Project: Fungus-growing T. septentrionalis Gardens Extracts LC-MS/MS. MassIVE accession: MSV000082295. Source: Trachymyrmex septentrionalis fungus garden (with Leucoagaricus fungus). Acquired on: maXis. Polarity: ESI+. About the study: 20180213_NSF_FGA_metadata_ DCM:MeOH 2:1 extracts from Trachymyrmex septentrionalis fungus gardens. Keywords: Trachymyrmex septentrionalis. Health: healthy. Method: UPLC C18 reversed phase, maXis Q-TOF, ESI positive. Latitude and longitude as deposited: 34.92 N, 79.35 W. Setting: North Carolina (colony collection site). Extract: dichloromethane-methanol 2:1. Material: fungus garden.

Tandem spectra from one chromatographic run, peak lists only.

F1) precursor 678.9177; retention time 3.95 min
# S over 30%
133.0835 177.1101
# M 10 to 30%
199.1251 221.1380 144.0738 102.0647 131.0688
# W up to 10%
124.0792 441.1048 309.1825

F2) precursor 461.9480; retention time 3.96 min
# S over 30%
133.0846 177.1128
# M 10 to 30%
102.0663 124.0796
# W up to 10%
178.1180 175.1107 144.0805 134.0868 460.3263 168.1054

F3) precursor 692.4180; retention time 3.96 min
# S over 30%
133.0847 177.1102 221.1360
# M 10 to 30%
131.0722 265.1637 146.0912 602.0173 178.1114
# W up to 10%
155.1480 478.1641

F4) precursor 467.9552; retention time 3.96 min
# S over 30%
133.0858
# M 10 to 30%
177.1071 102.0648 221.1393 262.1241 393.2176
# W up to 10%
186.1177 188.1035 239.1385 105.0353

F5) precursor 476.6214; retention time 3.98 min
# S over 30%
133.0858
# M 10 to 30%
177.1127 102.0670
# W up to 10%
124.0772 134.0880 146.0917 196.0867 131.0722 221.1387 142.0910

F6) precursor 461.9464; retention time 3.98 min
# S over 30%
133.0845
# M 10 to 30%
177.1105 124.0782 102.0495 111.0736 336.6642 357.0050 261.1291 284.9236
# W up to 10%
264.1000

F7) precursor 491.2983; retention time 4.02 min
# S over 30%
133.0833 177.1126 124.0791
# M 10 to 30%
102.0650 159.1026 175.1030
# W up to 10%
103.0155 134.0869 218.1049 221.1313

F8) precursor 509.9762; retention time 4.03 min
# S over 30%
133.0840 177.1116
# M 10 to 30%
124.0807 221.1387 265.1595
# W up to 10%
309.1778 481.2717 178.1158 196.0851 134.0929

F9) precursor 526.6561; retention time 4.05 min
# S over 30%
133.0836 177.1113
# M 10 to 30%
124.0802 221.1361 393.1984 155.0954 437.2212
# W up to 10%
144.0816 201.1092 166.0844

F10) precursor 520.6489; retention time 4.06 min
# S over 30%
133.0849 177.1093
# M 10 to 30%
102.0658 124.0777 221.1378 144.0775 134.0911
# W up to 10%
155.0947 490.0160 118.0970

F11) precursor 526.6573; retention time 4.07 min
# S over 30%
133.0835 177.1102 221.1386 124.0770
# M 10 to 30%
144.0786 146.0951 239.1506 207.0471 482.2704 130.0564

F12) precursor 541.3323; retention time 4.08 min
# S over 30%
133.0837 177.1106
# M 10 to 30%
102.0668 221.1373 124.0774 155.0987 146.0910 144.0727
# W up to 10%
393.2116 168.1063
